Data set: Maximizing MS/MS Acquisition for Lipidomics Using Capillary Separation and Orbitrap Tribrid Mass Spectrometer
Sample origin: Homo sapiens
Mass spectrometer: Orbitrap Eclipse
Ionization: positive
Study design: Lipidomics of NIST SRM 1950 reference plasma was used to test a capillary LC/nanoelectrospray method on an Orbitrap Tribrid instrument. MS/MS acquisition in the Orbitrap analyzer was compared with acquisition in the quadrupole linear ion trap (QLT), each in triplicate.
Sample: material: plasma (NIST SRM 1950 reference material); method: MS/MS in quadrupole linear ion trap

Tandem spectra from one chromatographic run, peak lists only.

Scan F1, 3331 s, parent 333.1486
56.9781 35
62.9550 13
71.0061 39
84.9990 20
88.9570 13
97.0100 35
98.9550 30
118.9680 31
121.0030 19
123.1280 14
133.0031 40
147.0600 14
149.1270 24
163.0561 34
197.0510 100
273.2580 17
276.9090 28
291.1580 42
297.0611 13
300.1320 12
315.3250 33
318.2030 19

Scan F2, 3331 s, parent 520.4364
73.9450 13
86.0431 5
91.1200 5
102.0771 84
104.0641 87
184.1020 100
239.1641 9
240.2080 7
241.0770 8
264.2961 9
275.0911 4
298.9260 8
299.9601 12
312.8391 6
345.9640 9
359.9100 5
383.0981 4
485.3871 4
502.2450 22
508.6560 4

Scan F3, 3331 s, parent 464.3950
73.0591 16
74.0720 15
75.0470 5
90.9360 16
148.9790 9
151.0470 5
167.0460 5
168.0561 5
171.2190 9
198.9870 8
223.0361 10
227.0470 6
341.1331 4
341.8170 6
343.1030 24
358.8800 14
359.3130 7
359.9531 15
360.4410 5
361.0080 100
431.0630 51
447.1300 8

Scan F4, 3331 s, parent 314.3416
54.9670 34
56.9470 7
81.0950 17
91.0711 100
92.0841 57
99.0851 4
148.9480 36
149.9230 32
225.1201 41

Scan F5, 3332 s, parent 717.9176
358.7540 39
383.9621 26
384.7151 34
385.7970 26
386.6880 63
400.9150 30
401.6710 33
428.4960 23
428.9221 83
442.7780 23
470.8860 100
484.7030 27
485.5740 33
510.9411 40
512.8541 73
516.8470 28
521.8810 24
523.8561 43
544.8751 42
552.9821 34
581.0120 40
607.9841 47

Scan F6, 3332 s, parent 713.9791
354.6910 34
382.6660 39
383.0370 22
397.0100 12
397.6550 32
424.8760 100
439.7630 43
466.8361 85
477.9850 16
481.9211 24
493.8461 17
508.7461 46
509.0521 50
512.8170 33
534.8850 15
540.7360 20
541.0400 15
562.0051 28
562.8190 15
576.9091 53
589.9321 13
604.0420 52

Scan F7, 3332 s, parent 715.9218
356.8270 44
384.7101 99
399.8430 35
400.7950 19
425.9710 16
426.7470 83
441.9280 70
467.8840 16
468.8200 98
483.7760 41
493.8961 13
511.0291 100
514.8391 63
522.1000 23
537.0050 13
537.9960 12
542.9940 44
564.8990 17
578.9650 74
591.9111 23
605.6641 16
606.0231 36

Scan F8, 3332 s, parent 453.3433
56.9281 9
70.9811 7
74.0000 6
82.9581 7
85.0170 9
95.0710 7
98.9410 5
168.9370 5
209.1301 35
210.0130 42
210.8440 5
226.1870 9
227.1720 18
229.0850 7
336.0121 7
355.4260 5
355.7410 8
369.1721 11
389.7690 14
435.3091 100
435.9280 11
436.3530 6

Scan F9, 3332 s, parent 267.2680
56.9590 100
69.0461 20
81.0431 10
83.0600 9
97.0620 21
99.0250 14
101.0060 16
109.0900 15
111.0290 12
119.0161 11
121.1170 9
123.0520 15
133.0270 13
137.0021 8
147.1921 11
149.1100 19
151.1030 19
153.1360 8
161.0741 8
165.0491 12
193.1611 13
249.1681 11

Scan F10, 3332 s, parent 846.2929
149.0541 43
166.9491 22
221.0190 74
224.9900 100
238.9660 51
286.2220 24
295.1171 56
299.0640 50
339.2920 15
369.0101 16
369.4141 23
398.3840 16
443.1541 19
449.1430 19
468.7630 17
549.5200 14
549.8840 20
551.8670 16
563.4200 20
620.9161 19
621.3320 19
786.7491 22

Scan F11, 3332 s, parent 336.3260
54.9330 34
66.9360 65
69.0380 52
83.0900 66
84.0770 30
88.9970 46
95.0631 100
97.0041 91
109.1190 88
111.1521 38
121.1240 28
123.1220 53
124.9680 27
149.1361 52
151.1080 33
176.9130 30
211.8960 29
217.1820 32
276.0020 28
301.2061 84
318.2470 35
319.1581 88

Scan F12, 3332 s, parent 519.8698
149.8430 14
166.9600 8
238.8350 9
281.8031 10
299.0041 36
300.0690 36
344.9231 13
346.0390 8
354.9271 21
356.0240 10
358.7010 9
364.3390 8
365.7810 8
404.0420 11
459.5601 9
459.8830 10
467.8350 12
477.7110 100
478.2280 35
483.7640 9
495.2350 12
495.7540 57

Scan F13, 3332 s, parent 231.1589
56.9481 53
69.0710 73
81.1001 40
93.1061 46
95.0220 100
105.0300 48
107.0700 43
108.9970 87
121.0240 67
133.1040 61
135.0531 60
140.9481 42
143.0060 50
147.0840 69
148.9990 50
156.9801 47
160.9860 91
171.0700 84
175.0970 83
189.1171 90
202.9560 60
213.2080 45

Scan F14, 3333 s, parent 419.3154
56.9370 61
70.9770 58
72.0650 26
83.0390 11
84.9990 28
86.0700 25
149.0040 100
149.9170 34
150.8460 19
167.0600 10
171.1350 91
172.0761 79
226.1250 9
278.1660 13
291.2000 9
314.0620 9
347.3020 9
361.1020 20
361.7561 11
379.1960 10
393.0410 10
403.2940 42

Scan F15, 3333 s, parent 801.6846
117.9220 5
147.0990 5
183.9720 100
185.1620 17
465.8270 4
544.2440 4
619.6070 6
620.0480 4
636.0520 4
767.5400 5

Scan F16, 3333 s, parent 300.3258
54.9250 17
56.9990 100
67.0250 16
68.9170 28
71.0750 36
86.0120 12
88.0820 13
94.9751 31
97.1170 29
110.0160 19
111.0510 31
119.0660 12
135.1111 22
141.0550 13
223.1580 13
229.9870 15
240.1031 33
254.3000 20
282.0771 46
283.2110 25
283.8841 14
285.8411 13

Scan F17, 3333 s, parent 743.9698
354.9110 6
384.8010 8
399.8270 6
412.7760 47
426.7650 16
427.7621 26
441.7241 9
442.8280 7
454.7931 47
468.7760 7
469.8060 30
483.8370 16
496.8900 41
498.9170 6
511.8600 69
525.8621 14
538.9301 71
578.8300 20
619.9141 6
620.8060 100
701.8441 7
743.9760 54

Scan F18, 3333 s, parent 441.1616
99.0130 100
102.0550 7
111.0840 6
352.1290 30
356.7740 49
370.7900 27
381.0201 5
381.3620 6
398.7331 13
399.2271 6

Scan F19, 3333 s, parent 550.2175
239.0430 5
240.0750 5
240.9860 4
356.7661 31
383.7410 5
384.7820 100
426.8420 57
468.8930 38
511.0010 14

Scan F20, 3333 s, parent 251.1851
56.9740 44
58.9820 61
59.9930 25
95.0150 8
97.9280 12
98.9720 19
101.0661 33
109.0270 8
120.1130 7
121.0390 14
148.9871 10
150.0190 22
152.1321 8
164.0451 9
191.1320 11
196.0430 45
206.0330 17
209.1090 13
210.0800 16
224.1290 26
234.1060 77
235.0060 100

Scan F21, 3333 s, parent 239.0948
56.9220 24
58.0170 14
72.9360 19
81.1020 14
83.9750 11
89.0401 11
90.9640 16
92.0190 17
95.0861 18
96.9620 17
103.0191 12
122.9240 12
125.0330 12
131.0661 14
142.1301 15
158.0091 22
166.1400 15
180.2111 11
184.0910 22
198.0301 24
212.0210 16
222.1020 100

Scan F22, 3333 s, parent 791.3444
86.0280 7
101.9970 6
183.9810 100
314.0740 9
314.3870 18
314.9870 5
315.3770 27
548.1260 5
612.6411 5
757.1411 4
775.4430 17

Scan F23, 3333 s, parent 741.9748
148.9310 23
183.9960 66
185.0371 32
353.9550 26
397.8720 20
409.8740 62
424.6840 42
451.4550 31
451.8390 51
467.3190 27
493.0970 18
493.8000 34
495.3311 31
496.0500 31
508.8970 97
522.8741 32
535.9490 57
556.9681 33
561.9030 25
576.1850 27
617.9430 100
699.1130 21

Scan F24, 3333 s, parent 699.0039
73.0030 17
148.9740 46
166.9880 23
221.2231 61
222.0160 25
224.8680 53
225.2370 31
225.9241 26
227.9971 17
239.0800 100
240.0910 43
281.0260 18
295.0900 39
296.0401 42
299.1040 42
300.1021 50
369.1140 30
370.1360 33
472.7740 24
515.0130 18
556.9740 41
635.0880 52

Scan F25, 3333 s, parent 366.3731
54.9290 7
56.9390 100
58.9110 69
68.9510 18
81.0820 8
88.0680 9
97.1221 18
98.9550 17
101.0220 37
115.1031 21
117.0350 22
148.9741 10
157.1980 43
174.9690 7
215.1121 12
222.2260 8
249.9770 8
348.9810 8
349.3260 13
356.4240 10
356.8230 12
357.1860 7

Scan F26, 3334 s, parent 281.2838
57.0030 53
69.0511 35
70.9880 17
73.0340 49
81.1070 41
83.0511 21
85.0770 18
90.9700 45
109.0210 28
123.1431 15
135.1601 30
137.0071 21
148.9360 24
151.1170 23
164.9900 15
169.1871 19
220.8600 14
225.0551 22
228.9690 14
238.9740 30
264.9120 49
267.0730 100

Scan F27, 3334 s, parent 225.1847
54.9190 100
79.0820 12
81.0591 33
105.0021 14

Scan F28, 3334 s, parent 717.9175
356.7581 25
357.8340 25
359.6650 23
386.6931 49
400.8580 20
401.8391 26
428.8410 58
429.8000 69
444.7510 29
471.1030 21
471.8990 48
485.7801 24
486.9080 41
512.8550 29
513.9351 100
517.7371 21
524.8530 48
538.9501 21
545.8000 37
566.8521 25
581.9360 74
609.0190 66

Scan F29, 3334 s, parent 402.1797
56.9640 72
71.0930 68
85.0920 39
98.9611 59
100.1110 42
148.9300 63
162.9210 18
169.0100 18
170.9630 20
194.2490 21
225.0730 19
225.9730 35
227.0560 22
240.2510 30
242.2101 40
297.1880 25
298.1571 32
299.1441 26
299.8511 23
363.1570 100
384.9920 30
387.3250 24

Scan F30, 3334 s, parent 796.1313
183.9821 100
268.7910 30
356.0350 32
387.2170 28
452.6620 25
468.7220 29
476.1990 54
521.8150 30
525.7730 37
535.5920 27
552.5830 41
553.1020 92
565.6820 47
584.9601 32
588.7290 26
613.5161 92
634.0440 43
644.5830 32
668.5461 50
672.9950 57
726.6411 44
737.3500 50

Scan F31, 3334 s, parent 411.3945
56.9640 21
66.9390 15
68.9990 12
74.0340 80
97.1040 8
99.0930 8
174.8660 8
213.0920 7
230.1091 10
231.0421 8
270.2570 16
327.0721 65
354.7070 10
355.9991 100
357.9220 20
369.1160 33
369.7101 24
381.6971 9
383.3510 20
383.7510 53
384.1020 25
385.4091 8

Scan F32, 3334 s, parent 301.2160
81.1101 25
95.1140 21
98.9990 80
111.0770 23
113.0380 97
114.1141 19
133.1470 28
135.0381 24
147.0741 26
159.0951 21
161.0481 19
163.1390 28
171.1620 32
187.1020 18
197.0311 21
210.9680 83
213.0711 28
217.1910 25
255.0591 100
265.1750 35
283.0200 67
284.9680 30

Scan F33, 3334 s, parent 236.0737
44.9520 5
55.9921 8
56.9811 51
57.9780 20
74.1030 12
87.0150 6
95.0400 32
102.0640 29
104.0301 19
107.0800 5
120.9010 5
124.1200 6
140.9930 43
159.0490 5
162.1201 14
171.1301 5
178.1131 5
179.0770 16
179.8431 13
180.2160 71
194.0010 13
218.9621 100

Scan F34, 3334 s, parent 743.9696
184.0540 19
385.9331 12
413.7990 35
428.7980 29
454.8850 14
455.7990 44
469.8930 17
470.8340 31
484.8880 11
496.9710 14
497.7841 37
511.9220 33
512.6890 43
513.0450 28
526.8890 19
538.7341 9
539.1190 11
539.9750 100
620.6450 9
620.9921 9
621.9050 92
702.9850 13

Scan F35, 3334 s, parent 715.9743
356.6520 21
357.0131 9
384.7071 75
399.7271 27
400.7370 19
425.8670 10
426.8120 80
441.8030 35
468.8300 74
472.9890 9
483.8290 36
495.8181 11
510.9470 100
514.8431 33
521.9180 15
536.8580 11
542.9520 36
563.8851 11
564.8480 21
578.9690 58
591.9670 22
606.0610 42

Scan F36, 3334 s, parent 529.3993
86.0571 5
104.1131 64
184.0780 100
411.1190 7
511.3401 23

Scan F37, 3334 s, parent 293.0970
57.0540 14
58.9561 9
69.0110 7
71.0670 9
81.0410 9
82.9300 5
97.0600 5
100.9700 76
121.0161 6
123.0270 100
131.0920 5
134.9901 5
148.9470 29
164.9921 5
173.0591 4
191.0731 6
197.1280 18
208.8240 6
219.1420 6
233.0600 7
237.1381 6
275.2821 5

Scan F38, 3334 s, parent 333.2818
56.9190 13
70.9530 16
81.1041 15
84.9530 8
94.9671 21
97.0220 26
98.9770 10
119.1051 23
121.0460 15
122.8810 11
133.0911 29
146.9130 11
148.9641 15
151.0440 9
160.9400 17
163.0230 19
196.9460 100
287.1941 9
291.0730 20
297.1800 10
315.1880 23
318.2671 11

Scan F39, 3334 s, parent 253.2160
56.9621 86
59.0290 23
68.9260 27
71.0161 22
81.0730 29
83.0791 27
95.0451 58
97.0160 38
98.9340 88
109.0710 29
123.1600 59
141.1280 79
151.0570 31
155.1370 21
179.0900 44
193.0760 29
197.0901 100
207.2381 21
211.0570 33
217.1130 22
225.0461 34
235.2100 32

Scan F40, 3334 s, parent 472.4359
74.0870 13
88.0451 28
102.0710 56
149.0820 14
197.0510 9
231.1531 26
268.0110 16
270.2740 10
302.2901 9
322.2260 11
327.1841 9
356.8051 100
358.7680 30
360.6960 10
363.0570 9
374.1571 11
374.8290 40
399.8161 11
402.3851 21
409.2861 12
416.2020 11
430.8990 9

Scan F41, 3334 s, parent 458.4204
56.9150 11
74.0160 24
102.0241 16
127.1080 100
178.8680 7
181.0660 28
202.0450 11
202.9380 36
204.1900 10
279.9980 8
291.2650 9
297.3021 7
308.2910 76
315.0020 8
332.0350 15
358.7661 58
360.8750 18
372.1260 8
374.9940 17
384.8130 9
388.8560 13
405.2030 10

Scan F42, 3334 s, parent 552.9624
148.9500 7
221.1490 15
222.9931 9
225.0870 10
227.0420 10
239.0591 18
240.0210 10
241.0610 14
295.0291 6
297.1060 8
299.0240 7
300.9650 4
354.9560 6
355.8420 22
369.0331 5
371.1641 11
382.7870 8
383.6830 100
424.7550 5
425.8391 61
467.8560 38
509.8690 19

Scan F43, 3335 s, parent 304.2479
54.9360 20
56.9420 33
71.0140 15
81.0350 20
88.0220 18
97.1000 21
99.0840 100
109.0821 30
113.0181 91
120.9810 17
122.0191 15
136.1700 16
142.9270 25
173.1320 17
180.8461 14
185.1841 14
189.1600 20
215.1400 43
215.8721 18
258.0161 17
286.1771 26
287.3560 14

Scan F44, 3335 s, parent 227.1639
55.0701 100
69.0300 4
73.0210 21
83.0130 50
100.1191 8

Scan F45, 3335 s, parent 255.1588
54.9510 36
57.0071 100
68.9660 59
70.9920 44
81.0390 27
83.0330 37
85.0500 24
95.1000 24
97.0791 39
98.9430 26
111.1090 17
114.0510 14
120.9191 23
142.0021 27
148.9491 17
162.9861 14
172.8671 21
195.1840 30
199.0861 50
213.0181 17
219.1760 15
237.0370 15

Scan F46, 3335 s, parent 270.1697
56.0210 15
57.0030 77
57.9231 12
69.0330 13
70.0830 10
71.0981 54
81.0850 15
83.0751 13
88.0680 18
88.9710 9
97.0730 9
98.9450 100
100.0540 96
154.0710 24
158.0850 37
168.0930 13
186.1531 9
197.0060 16
199.7991 10
214.2301 14
228.0141 13
252.2940 9

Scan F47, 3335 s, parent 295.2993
56.9190 19
72.9520 21
91.1121 22
221.2021 6
225.0450 100
226.9651 15
249.2171 8
277.1860 4

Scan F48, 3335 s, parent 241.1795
54.9440 57
56.9670 100
68.9850 80
70.9471 24
80.9700 31
83.1121 52
90.9880 23
95.1250 21
97.1121 29
104.9090 42
109.0520 25
111.0220 38
114.0700 25
121.0420 55
124.9771 36
135.0640 36
157.0830 26
180.9280 27
185.0581 64
195.1240 65
213.0550 28
223.0230 67

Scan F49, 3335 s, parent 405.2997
56.9860 62
71.0960 67
85.0160 42
100.0251 16
123.0640 21
149.0420 100
150.8420 22
172.9990 28
223.8290 16
227.2001 44
228.1500 23
241.0780 37
251.1351 27
265.1181 16
298.0260 45
301.1700 26
314.1120 15
316.0800 18
344.9430 15
349.3371 24
362.9050 21
363.3260 27

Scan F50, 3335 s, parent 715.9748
356.8480 23
357.7800 38
384.7371 34
385.6790 72
400.8300 38
401.7590 19
426.7631 31
427.8120 95
441.8920 21
442.7540 56
468.7110 24
469.8230 93
485.0311 22
511.9720 100
515.6580 23
515.9930 26
522.8431 34
543.9420 43
564.8750 27
579.9260 74
592.9340 34
607.0850 46

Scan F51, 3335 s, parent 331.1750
54.9781 7
56.9420 22
71.0330 17
72.9240 5
81.0850 8
82.9610 7
85.0910 9
92.0680 5
95.1330 11
99.0520 100
108.1011 9
109.1050 6
123.0520 6
149.0250 5
176.9821 5
212.0210 4
228.9480 12
242.1960 5
270.9570 9
289.0881 6
302.8271 6
313.1840 22

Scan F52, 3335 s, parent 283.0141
54.9040 11
88.0731 37
142.0930 100

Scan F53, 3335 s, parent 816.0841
94.9821 8
184.0750 100
184.9231 6
382.7200 9
385.0350 7
438.5380 6
441.0481 8
465.6670 9
466.8070 24
478.3531 6
493.8320 16
508.7700 9
509.1941 13
523.7971 11
524.7070 13
525.0560 6
550.8620 39
551.2170 11
582.8560 11
597.4070 6
756.0630 12
798.5110 6

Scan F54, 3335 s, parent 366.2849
56.9551 62
58.9040 28
71.0460 41
81.0070 42
82.9940 49
88.0480 34
97.0621 86
101.0160 100
108.9851 35
111.0870 50
113.9711 29
115.0741 50
134.9070 23
148.9051 23
156.9661 27
202.9940 29
284.1721 22
323.2870 21
324.2291 46
331.2790 50
348.3031 47
349.1060 35

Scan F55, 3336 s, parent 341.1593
54.8980 6
56.9110 31
57.9990 6
68.9390 7
70.9120 21
72.9650 95
74.0430 32
74.9721 6
85.0610 23
90.9850 100
92.0040 25
95.1070 12
96.0021 6
97.0751 8
99.1110 41
100.1360 14
100.9720 6
104.0781 5
107.9060 5
239.8300 14
324.1411 11
326.0941 51

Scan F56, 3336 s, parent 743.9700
184.0721 100
286.2491 12
356.7660 12
375.6760 8
396.7241 8
427.6581 8
453.8900 11
457.7870 17
471.6601 13
485.9020 12
499.7090 11
500.1300 12
513.8561 11
514.8430 47
540.6721 8
541.8380 39
542.2491 11
564.3511 10
623.8961 45
624.2060 17
683.3030 9
729.3960 8

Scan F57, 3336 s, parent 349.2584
56.9750 29
74.0470 18
81.0721 13
98.9981 14
109.0781 17
119.0741 15
121.1160 19
123.0700 13
146.9610 100
149.0820 44
162.9211 12
167.0400 12
212.9760 23
228.8050 68
229.1630 32
230.0010 14
261.1720 15
271.0850 26
279.0451 11
289.2250 13
321.0991 11
331.0200 12

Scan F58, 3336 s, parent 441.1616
56.9310 12
58.9841 40
59.9560 13
72.0351 10
73.9931 10
88.0670 26
99.0580 100
100.0240 24
102.1180 24
115.1350 10
116.9450 13
216.0481 9
352.9260 14
353.2640 26
356.8030 18
357.8351 68
358.2970 11
372.1620 36
382.2910 11
399.9821 25
403.9510 23
425.2680 20

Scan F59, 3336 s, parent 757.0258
184.2280 12
355.6990 46
382.6960 14
383.7500 83
399.9580 11
424.9900 20
425.9640 17
441.0440 10
441.7061 12
467.9790 53
478.7540 11
494.9761 22
496.9630 10
509.8500 42
510.3221 10
522.9590 11
524.8090 36
526.0790 13
551.9670 100
567.4370 12
583.8871 15
739.0350 12

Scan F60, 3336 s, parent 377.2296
74.0100 4
98.0900 6
100.1341 4
102.0800 100
105.0610 6
120.9361 8
129.1031 14
136.0950 5
184.9860 4
245.1251 5
266.9270 4
273.2600 5
319.1200 4
335.1960 12
336.1060 30
343.1020 4
361.2810 5
